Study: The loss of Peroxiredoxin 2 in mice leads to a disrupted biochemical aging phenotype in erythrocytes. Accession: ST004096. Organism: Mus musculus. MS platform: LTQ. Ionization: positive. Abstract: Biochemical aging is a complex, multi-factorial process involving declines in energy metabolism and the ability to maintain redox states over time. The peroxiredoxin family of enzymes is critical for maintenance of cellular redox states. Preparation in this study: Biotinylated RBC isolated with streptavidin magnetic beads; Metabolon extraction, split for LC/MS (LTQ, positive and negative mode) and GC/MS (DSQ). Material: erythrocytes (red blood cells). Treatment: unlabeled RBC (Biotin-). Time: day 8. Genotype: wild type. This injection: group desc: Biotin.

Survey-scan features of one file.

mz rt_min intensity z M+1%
411.7 0.08 1.5e4 - -
394.4 0.27 4.5e4 - -
411.0 0.33 1.8e4 - -
216.2 0.43 1.2e4 - -
394.5 0.52 6.6e4 - -
138.1 0.53 3.6e4 - -
179.0 0.53 3.0e4 - -
145.1 0.53 2.5e4 - -
162.1 0.53 1.6e4 - -
139.0 0.54 7.2e4 - -
121.0 0.54 5.6e4 - -
166.1 0.55 6.0e4 - -
106.1 0.55 3.2e4 - -
120.1 0.55 2.5e4 - -
299.2 0.55 2.0e4 - -
250.0 0.55 1.1e4 - -
166.9 0.56 9.0e4 - -
234.1 0.56 4.5e4 - -
164.1 0.56 3.7e4 - -
161.1 0.56 2.2e4 - -
150.3 0.56 4.9e4 - -
136.2 0.56 4.7e4 - -
163.0 0.56 3.6e4 - -
173.1 0.58 4.7e4 - -
239.1 0.58 2.3e4 - -
304.9 0.58 1.9e4 - -
221.1 0.58 1.8e4 - -
141.1 0.58 1.8e4 - -
237.1 0.58 1.5e4 - -
289.0 0.58 1.5e4 - -
592.5 0.58 1.1e4 - -
253.0 0.58 1.1e4 - -
155.1 0.59 4.7e4 - -
255.1 0.59 2.4e4 - -
442.1 0.59 1.8e4 - -
372.9 0.59 1.7e4 - -
356.8 0.59 1.3e4 - -
524.6 0.59 1.1e4 - -
594.9 0.60 1.1e4 - -
417.3 0.60 6.8e4 - -
446.8 0.60 3.8e4 - -
479.8 0.60 1.9e4 - -
430.7 0.60 1.7e4 - -
768.6 0.61 2.3e4 - -
918.5 0.61 2.3e4 - -
536.9 0.61 1.3e4 - -
790.7 0.61 1.3e4 - -
226.1 0.61 1.3e4 - -
762.9 0.61 1.1e4 - -
540.7 0.61 1.1e4 - -
260.9 0.62 5.3e4 - -
886.4 0.62 2.5e4 - -
376.8 0.62 2.2e4 - -
858.5 0.62 2.0e4 - -
498.7 0.62 1.8e4 - -
654.5 0.62 1.4e4 - -
885.3 0.62 1.3e4 - -
826.4 0.62 1.2e4 - -
572.5 0.62 1.1e4 - -
898.6 0.62 1.1e4 - -
598.6 0.62 5.4e4 1 22
480.8 0.62 5.2e4 - -
444.6 0.62 3.6e4 - -
832.4 0.62 3.5e4 1 55
511.9 0.62 3.4e4 - -
868.4 0.62 3.2e4 1 39
582.6 0.62 2.8e4 - -
464.7 0.62 2.4e4 - -
696.5 0.62 2.2e4 - -
756.5 0.62 2.0e4 - -
690.3 0.62 1.9e4 1 28
672.7 0.62 1.7e4 - -
916.6 0.62 1.6e4 - -
749.7 0.62 1.6e4 - -
463.9 0.62 1.4e4 - -
968.5 0.62 1.3e4 - -
596.5 0.63 6.0e4 - -
800.5 0.63 4.3e4 1 30
328.8 0.63 4.1e4 - -
177.1 0.63 3.6e4 - -
852.4 0.63 2.9e4 - -
950.3 0.63 2.2e4 - -
707.6 0.63 2.1e4 1 41
823.5 0.63 1.8e4 1 64
628.5 0.63 1.8e4 - -
622.3 0.63 1.7e4 - -
848.5 0.63 1.5e4 - -
806.5 0.63 1.5e4 1 72
966.2 0.63 1.5e4 - -
809.8 0.63 1.4e4 - -
460.8 0.63 1.3e4 - -
925.4 0.63 1.2e4 - -
140.2 0.63 1.1e4 - -
580.6 0.64 8.6e4 1 29
850.4 0.64 7.6e4 - -
664.5 0.64 7.5e4 - -
512.6 0.64 7.4e4 1 22
766.5 0.64 7.4e4 - -
678.4 0.64 6.5e4 - -
866.4 0.64 6.2e4 1 51
